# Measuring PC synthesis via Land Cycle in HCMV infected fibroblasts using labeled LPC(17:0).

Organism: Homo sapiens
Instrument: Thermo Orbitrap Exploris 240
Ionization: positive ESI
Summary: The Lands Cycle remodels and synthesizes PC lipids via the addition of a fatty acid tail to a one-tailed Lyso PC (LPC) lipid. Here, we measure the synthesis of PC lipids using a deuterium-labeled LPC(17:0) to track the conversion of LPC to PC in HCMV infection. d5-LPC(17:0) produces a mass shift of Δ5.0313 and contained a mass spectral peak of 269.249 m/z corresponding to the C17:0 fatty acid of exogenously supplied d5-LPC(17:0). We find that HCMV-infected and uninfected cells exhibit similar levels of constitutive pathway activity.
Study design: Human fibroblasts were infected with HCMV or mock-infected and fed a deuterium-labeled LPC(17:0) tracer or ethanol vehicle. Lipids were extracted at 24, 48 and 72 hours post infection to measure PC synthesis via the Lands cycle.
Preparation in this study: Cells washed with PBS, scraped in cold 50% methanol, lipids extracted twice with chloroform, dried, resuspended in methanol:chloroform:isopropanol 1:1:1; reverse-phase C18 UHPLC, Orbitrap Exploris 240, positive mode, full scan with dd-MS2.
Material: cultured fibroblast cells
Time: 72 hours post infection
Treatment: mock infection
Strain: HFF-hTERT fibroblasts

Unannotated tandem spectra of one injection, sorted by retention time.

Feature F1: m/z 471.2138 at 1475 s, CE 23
[
65.0541 : 174
71.0392 : 173
86.0413 : 188
228.7704 : 184
378.0739 : 238
427.9583 : 207
471.2124 : 999
]

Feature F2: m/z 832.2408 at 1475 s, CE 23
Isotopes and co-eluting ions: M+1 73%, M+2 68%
[
150.1961 : 78
218.9736 : 76
221.0844 : 222
239.0948 : 140
280.9216 : 87
281.0519 : 132
299.0611 : 398
355.0703 : 999
363.3269 : 84
415.0361 : 128
429.0887 : 209
503.1099 : 111
570.0839 : 82
]

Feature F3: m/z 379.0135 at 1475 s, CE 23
[
70.7175 : 974
135.4835 : 959
217.0801 : 855
224.9428 : 847
233.3096 : 999
243.5779 : 980
253.2127 : 904
]

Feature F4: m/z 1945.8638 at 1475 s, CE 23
[
167.1338 : 935
168.1613 : 652
270.0670 : 656
478.1907 : 999
516.3652 : 636
521.3809 : 686
612.5515 : 805
1385.2865 : 894
1503.7477 : 795
1600.6548 : 719
]

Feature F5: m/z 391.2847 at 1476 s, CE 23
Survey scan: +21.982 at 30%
[
62.9183 : 854
87.8855 : 883
161.0713 : 791
176.7932 : 899
202.0870 : 971
233.8461 : 999
322.3616 : 962
332.9839 : 847
341.6966 : 825
371.7532 : 911
]

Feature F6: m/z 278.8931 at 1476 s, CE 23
[
63.3696 : 947
63.7020 : 987
66.3245 : 818
67.7860 : 999
94.5738 : 897
109.7878 : 875
118.3154 : 900
144.2601 : 878
145.0213 : 946
161.3318 : 967
199.3946 : 938
]

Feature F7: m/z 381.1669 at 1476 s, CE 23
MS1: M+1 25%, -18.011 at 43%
[
54.9095 : 80
59.3700 : 85
60.2062 : 107
94.2784 : 86
101.1860 : 90
290.4610 : 121
331.6269 : 83
371.5482 : 83
381.1668 : 999
]

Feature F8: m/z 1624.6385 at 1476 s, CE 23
[
153.8875 : 809
422.6345 : 999
426.6006 : 791
502.4444 : 759
809.6811 : 739
]

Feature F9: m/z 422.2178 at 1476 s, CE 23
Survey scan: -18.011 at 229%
[
50.9816 : 480
52.2593 : 547
54.3016 : 476
102.7981 : 429
107.7507 : 485
119.5125 : 450
124.4129 : 483
128.4602 : 466
144.4978 : 443
148.7948 : 443
154.4581 : 484
154.4656 : 449
190.0476 : 515
202.0889 : 999
257.3657 : 581
320.5759 : 573
]

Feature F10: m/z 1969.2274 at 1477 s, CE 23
[
167.4509 : 813
180.3187 : 923
207.6856 : 775
270.8150 : 772
733.0533 : 802
1125.5933 : 999
]

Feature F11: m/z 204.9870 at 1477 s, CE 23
[
50.9830 : 104
82.0193 : 111
88.9781 : 212
204.9865 : 999
]

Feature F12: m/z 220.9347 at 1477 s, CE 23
[
59.9438 : 188
81.9230 : 210
90.9767 : 999
110.1143 : 170
202.0657 : 326
203.1236 : 203
]

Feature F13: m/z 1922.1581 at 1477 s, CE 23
[
152.7102 : 620
202.0888 : 999
303.5375 : 604
313.9110 : 665
505.8781 : 717
1064.4711 : 751
1133.8591 : 602
1211.7588 : 658
]

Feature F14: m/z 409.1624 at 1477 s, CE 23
[
63.8887 : 167
128.1406 : 171
134.8608 : 157
147.8608 : 196
203.0849 : 999
226.7564 : 170
273.2751 : 184
278.0682 : 177
282.8649 : 187
289.0251 : 177
318.7914 : 247
333.2130 : 181
369.6581 : 172
409.1616 : 943
]

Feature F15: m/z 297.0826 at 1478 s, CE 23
[
50.3201 : 926
50.6625 : 999
65.6573 : 890
65.8552 : 943
72.0602 : 803
78.6653 : 911
177.5874 : 873
]

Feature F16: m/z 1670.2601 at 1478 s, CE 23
[
176.7337 : 744
213.1294 : 809
264.4000 : 820
451.0208 : 863
474.0268 : 672
543.4799 : 862
1654.0673 : 999
]

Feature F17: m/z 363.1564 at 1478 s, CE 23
[
75.3235 : 196
78.6044 : 241
114.5522 : 210
124.7798 : 228
147.4029 : 190
213.2242 : 194
233.0545 : 330
254.5244 : 245
363.1574 : 999
]

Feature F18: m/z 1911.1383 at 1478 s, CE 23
[
184.3046 : 829
194.3647 : 872
218.5093 : 846
220.9337 : 863
281.3600 : 883
317.3722 : 773
471.5583 : 800
624.9308 : 999
936.9052 : 947
1459.5471 : 879
]

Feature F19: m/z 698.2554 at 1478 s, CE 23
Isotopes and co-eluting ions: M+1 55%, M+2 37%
[
80.9479 : 537
90.9774 : 319
94.0383 : 448
109.8585 : 435
148.9398 : 346
206.1578 : 364
221.0845 : 656
224.9645 : 398
239.0946 : 594
361.7979 : 406
369.1227 : 999
395.2542 : 385
]

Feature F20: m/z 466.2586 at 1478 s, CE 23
[
53.9764 : 767
93.9372 : 915
184.8214 : 814
206.1751 : 921
243.1117 : 999
]

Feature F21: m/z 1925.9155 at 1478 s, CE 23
[
235.6544 : 667
498.3003 : 843
576.7919 : 999
692.0984 : 845
772.4694 : 896
1566.9045 : 832
1623.4926 : 875
]

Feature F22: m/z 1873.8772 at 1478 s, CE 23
[
152.1310 : 582
202.0656 : 999
232.0807 : 620
307.3412 : 604
343.2356 : 636
438.0977 : 635
1138.8522 : 636
1575.1616 : 652
1837.9918 : 716
]

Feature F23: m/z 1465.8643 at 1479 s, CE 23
[
342.3006 : 840
375.1806 : 820
528.9466 : 778
570.9254 : 807
886.5309 : 999
1396.5507 : 991
]

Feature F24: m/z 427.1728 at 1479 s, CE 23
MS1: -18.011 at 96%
[
70.8806 : 136
74.1046 : 171
91.9469 : 166
97.8973 : 153
189.1853 : 154
287.0560 : 162
353.4000 : 155
380.0157 : 197
424.3248 : 146
427.1719 : 999
]

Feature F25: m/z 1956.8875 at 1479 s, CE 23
[
152.1553 : 830
268.1406 : 859
307.3206 : 959
315.3327 : 766
550.7554 : 789
860.2466 : 826
1086.5275 : 845
1354.0748 : 982
1510.0016 : 919
1673.5630 : 999
]

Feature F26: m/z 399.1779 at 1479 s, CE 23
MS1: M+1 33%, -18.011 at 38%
[
117.0098 : 29
121.0489 : 25
142.0172 : 28
176.1832 : 33
202.0656 : 60
256.9469 : 29
307.1223 : 37
399.1777 : 999
]

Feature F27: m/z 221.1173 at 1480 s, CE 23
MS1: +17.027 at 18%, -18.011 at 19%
[
90.9766 : 276
96.0315 : 55
182.8600 : 59
221.1171 : 999
]

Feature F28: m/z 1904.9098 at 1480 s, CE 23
[
218.6243 : 853
279.6617 : 839
291.0671 : 999
379.5959 : 899
605.0197 : 936
893.3656 : 962
1134.5448 : 977
]

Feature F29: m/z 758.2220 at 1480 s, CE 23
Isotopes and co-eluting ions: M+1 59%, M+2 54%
[
119.1182 : 52
149.0449 : 163
167.0555 : 110
221.0846 : 127
225.0432 : 139
239.0952 : 209
281.0509 : 236
295.1041 : 111
299.0614 : 999
341.0188 : 136
355.0691 : 341
359.0282 : 347
369.1225 : 60
415.0367 : 366
429.0877 : 729
429.1192 : 67
438.1403 : 58
503.1064 : 539
]

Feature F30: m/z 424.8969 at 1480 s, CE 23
[
57.7580 : 987
80.3718 : 999
80.8567 : 916
84.2344 : 999
178.3339 : 894
222.9814 : 949
]

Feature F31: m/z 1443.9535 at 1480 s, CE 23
[
168.6344 : 578
176.7756 : 616
202.0889 : 999
298.5952 : 622
398.6126 : 673
683.0768 : 702
1194.3494 : 729
]

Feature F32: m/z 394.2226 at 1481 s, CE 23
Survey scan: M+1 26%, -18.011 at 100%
[
57.0717 : 626
60.0836 : 654
94.0275 : 794
127.8703 : 848
180.0537 : 721
183.1665 : 999
232.7478 : 707
298.7278 : 749
]

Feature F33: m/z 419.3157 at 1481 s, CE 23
[
57.9641 : 484
63.0909 : 494
69.9529 : 544
202.0656 : 815
202.0890 : 999
325.2730 : 490
352.3489 : 554
363.2742 : 498
379.0240 : 503
]

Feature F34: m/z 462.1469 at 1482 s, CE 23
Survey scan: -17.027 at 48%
[
54.0679 : 582
58.9879 : 534
69.0723 : 526
161.0212 : 550
202.0890 : 999
218.9966 : 557
221.2444 : 548
371.3499 : 508
]

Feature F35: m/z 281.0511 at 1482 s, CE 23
[
62.0551 : 448
120.1513 : 397
159.0373 : 400
186.8181 : 457
281.0514 : 999
]

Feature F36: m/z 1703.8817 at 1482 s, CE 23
[
164.2217 : 814
219.2154 : 766
227.5272 : 802
249.1194 : 901
302.2492 : 826
502.3023 : 782
807.7764 : 999
1280.0341 : 941
]

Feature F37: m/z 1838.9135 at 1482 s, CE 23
[
176.9697 : 509
202.0890 : 999
205.7407 : 476
286.9792 : 530
463.3148 : 549
1332.2250 : 525
]

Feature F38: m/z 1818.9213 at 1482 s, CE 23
[
224.9830 : 880
237.6055 : 813
340.6474 : 999
350.7777 : 761
445.4718 : 882
786.8187 : 939
1061.9890 : 867
]

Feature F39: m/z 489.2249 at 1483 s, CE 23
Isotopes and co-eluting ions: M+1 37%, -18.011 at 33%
[
59.0205 : 85
76.0564 : 69
103.1043 : 81
350.3646 : 76
489.2248 : 999
]

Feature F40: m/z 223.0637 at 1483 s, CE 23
[
99.0772 : 132
99.9947 : 119
109.9813 : 144
118.1376 : 154
148.0306 : 125
223.0635 : 999
]

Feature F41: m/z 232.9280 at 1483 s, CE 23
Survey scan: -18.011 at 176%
[
101.2210 : 790
106.6023 : 957
135.6901 : 756
232.9272 : 999
]

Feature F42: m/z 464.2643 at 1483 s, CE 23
[
60.9936 : 999
68.0409 : 802
130.0774 : 799
157.1730 : 810
243.1863 : 815
245.9980 : 885
277.2602 : 782
338.2063 : 857
]

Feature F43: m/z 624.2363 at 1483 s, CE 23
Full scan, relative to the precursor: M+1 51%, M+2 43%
[
80.0508 : 651
202.0655 : 999
295.1035 : 629
466.2710 : 657
484.4259 : 587
599.5942 : 638
601.0459 : 711
]

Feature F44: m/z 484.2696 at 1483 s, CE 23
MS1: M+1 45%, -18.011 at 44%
[
100.1100 : 465
159.1920 : 478
168.9089 : 452
292.7029 : 425
336.9284 : 515
484.2754 : 999
]

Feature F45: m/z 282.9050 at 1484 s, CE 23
[
53.8819 : 879
81.7140 : 999
86.3088 : 813
88.3189 : 962
104.0097 : 930
]

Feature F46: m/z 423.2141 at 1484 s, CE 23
[
83.0557 : 71
92.0189 : 81
97.8841 : 78
202.0656 : 141
269.2902 : 72
269.8721 : 74
327.0217 : 83
346.1133 : 82
423.2141 : 999
]

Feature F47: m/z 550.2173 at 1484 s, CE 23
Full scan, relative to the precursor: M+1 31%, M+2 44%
[
236.8665 : 841
285.8361 : 829
342.2677 : 916
382.1305 : 917
430.0139 : 999
461.9507 : 869
535.4393 : 935
]

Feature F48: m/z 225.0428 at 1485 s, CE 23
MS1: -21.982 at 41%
[
108.1035 : 228
123.0243 : 214
225.0428 : 999
]

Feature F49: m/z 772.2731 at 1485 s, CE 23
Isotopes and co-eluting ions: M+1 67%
[
80.9482 : 999
120.0131 : 645
124.1596 : 736
239.0958 : 794
]

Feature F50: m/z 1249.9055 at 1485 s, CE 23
[
162.8332 : 822
251.9072 : 999
627.9100 : 856
838.7880 : 854
929.8196 : 761
1093.1364 : 913
]

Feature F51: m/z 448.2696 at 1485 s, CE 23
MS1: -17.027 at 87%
[
86.8845 : 733
152.0361 : 775
167.8457 : 907
167.9879 : 950
206.2068 : 999
224.1466 : 843
]

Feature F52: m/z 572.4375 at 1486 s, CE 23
[
109.0592 : 844
132.9849 : 956
142.1431 : 723
233.2587 : 999
288.7304 : 783
294.2201 : 874
301.1004 : 954
329.8824 : 787
352.3962 : 845
]

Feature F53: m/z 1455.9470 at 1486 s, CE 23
[
202.0886 : 980
225.1701 : 866
311.2118 : 822
1284.1074 : 768
1426.5056 : 999
]

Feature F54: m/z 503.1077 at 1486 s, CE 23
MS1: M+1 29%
[
53.9483 : 237
68.9250 : 244
167.0559 : 319
172.8183 : 248
190.2145 : 238
281.0512 : 304
299.0618 : 999
415.0370 : 875
]

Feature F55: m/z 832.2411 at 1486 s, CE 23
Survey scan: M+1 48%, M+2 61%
[
152.0103 : 95
169.8091 : 109
202.0658 : 147
212.1704 : 98
221.0847 : 181
239.0957 : 190
248.1042 : 99
271.2773 : 102
281.0522 : 141
299.0620 : 283
326.7430 : 98
355.0696 : 999
359.0301 : 137
415.0368 : 131
429.0894 : 156
463.3307 : 110
]

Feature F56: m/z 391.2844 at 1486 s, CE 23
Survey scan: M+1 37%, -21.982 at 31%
[
69.2089 : 726
76.9839 : 800
79.2636 : 625
85.5764 : 655
95.5484 : 755
102.1908 : 732
105.4754 : 999
112.5553 : 710
149.6670 : 640
163.5782 : 733
289.3079 : 708
]

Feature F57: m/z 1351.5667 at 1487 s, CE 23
[
158.4913 : 958
250.5347 : 958
261.2684 : 879
321.1439 : 999
620.6160 : 930
]

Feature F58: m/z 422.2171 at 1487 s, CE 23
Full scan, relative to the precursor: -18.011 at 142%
[
81.0417 : 938
148.1553 : 941
242.1857 : 905
257.0490 : 918
296.2324 : 999
]

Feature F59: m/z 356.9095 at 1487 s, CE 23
[
89.9454 : 852
140.9807 : 999
142.1069 : 946
184.0315 : 824
]

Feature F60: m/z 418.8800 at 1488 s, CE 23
[
50.7142 : 763
55.3106 : 745
60.2677 : 828
63.4176 : 825
67.3639 : 710
70.2673 : 760
83.6067 : 812
87.2759 : 890
96.5080 : 831
113.0557 : 906
126.7036 : 771
161.4164 : 808
162.4469 : 831
171.4422 : 782
219.6525 : 840
296.5831 : 882
338.1782 : 999
340.3902 : 931
]

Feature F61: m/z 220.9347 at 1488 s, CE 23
[
52.9053 : 146
81.9576 : 177
90.9767 : 999
104.0516 : 160
112.0315 : 145
139.9539 : 151
150.0714 : 146
196.2171 : 168
202.0891 : 278
]

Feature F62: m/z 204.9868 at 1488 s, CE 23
[
99.9468 : 101
204.9869 : 999
]

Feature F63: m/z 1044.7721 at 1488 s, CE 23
[
161.1555 : 960
169.8772 : 805
179.8875 : 992
208.0242 : 894
210.2673 : 994
281.7241 : 963
312.3487 : 939
332.1605 : 905
345.2361 : 904
352.8185 : 999
]

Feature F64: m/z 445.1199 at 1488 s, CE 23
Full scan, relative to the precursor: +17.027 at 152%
[
210.0761 : 410
234.9719 : 402
359.0277 : 999
]

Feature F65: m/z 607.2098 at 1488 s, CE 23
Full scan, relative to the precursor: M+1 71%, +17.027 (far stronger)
[
69.9639 : 780
104.0280 : 770
239.0947 : 999
252.2142 : 753
309.1055 : 729
406.2184 : 909
432.4958 : 771
501.7824 : 767
511.4837 : 839
]

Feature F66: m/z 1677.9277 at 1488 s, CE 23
[
158.1096 : 882
175.2969 : 842
237.2806 : 856
282.8349 : 911
305.5676 : 892
331.2957 : 999
458.6132 : 755
472.7041 : 782
831.7036 : 964
1068.1868 : 897
]

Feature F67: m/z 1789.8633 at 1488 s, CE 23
[
217.6393 : 852
228.6994 : 766
341.2920 : 858
364.7319 : 999
644.8022 : 868
692.8810 : 933
696.7364 : 841
1424.6580 : 954
]

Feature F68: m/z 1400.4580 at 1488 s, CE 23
[
172.0783 : 193
189.9736 : 186
203.0850 : 999
217.1688 : 214
227.2098 : 178
256.1900 : 219
301.1513 : 200
618.8307 : 245
697.0912 : 188
1121.5404 : 200
]

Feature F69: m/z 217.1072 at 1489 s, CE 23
[
55.0165 : 150
66.9032 : 138
128.9735 : 149
155.0697 : 197
217.1064 : 999
]

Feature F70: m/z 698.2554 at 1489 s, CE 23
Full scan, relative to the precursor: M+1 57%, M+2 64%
[
152.0441 : 725
198.2104 : 721
295.1048 : 961
369.1216 : 999
404.2881 : 704
]

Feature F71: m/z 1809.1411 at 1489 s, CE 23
[
184.5527 : 757
193.8685 : 714
205.7301 : 816
207.3435 : 783
261.9189 : 892
262.3641 : 814
617.6918 : 873
1549.6813 : 854
1685.4010 : 999
]

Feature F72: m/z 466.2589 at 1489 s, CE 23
[
144.9670 : 639
368.9347 : 621
379.8322 : 637
399.1576 : 999
443.6913 : 688
]

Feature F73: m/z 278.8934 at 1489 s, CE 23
[
94.1058 : 999
143.9269 : 827
204.0241 : 904
244.8474 : 905
]

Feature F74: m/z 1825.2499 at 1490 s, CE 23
[
199.2800 : 756
216.1885 : 983
217.3965 : 814
286.5767 : 908
384.3984 : 901
514.6448 : 999
659.9199 : 889
893.1418 : 905
]
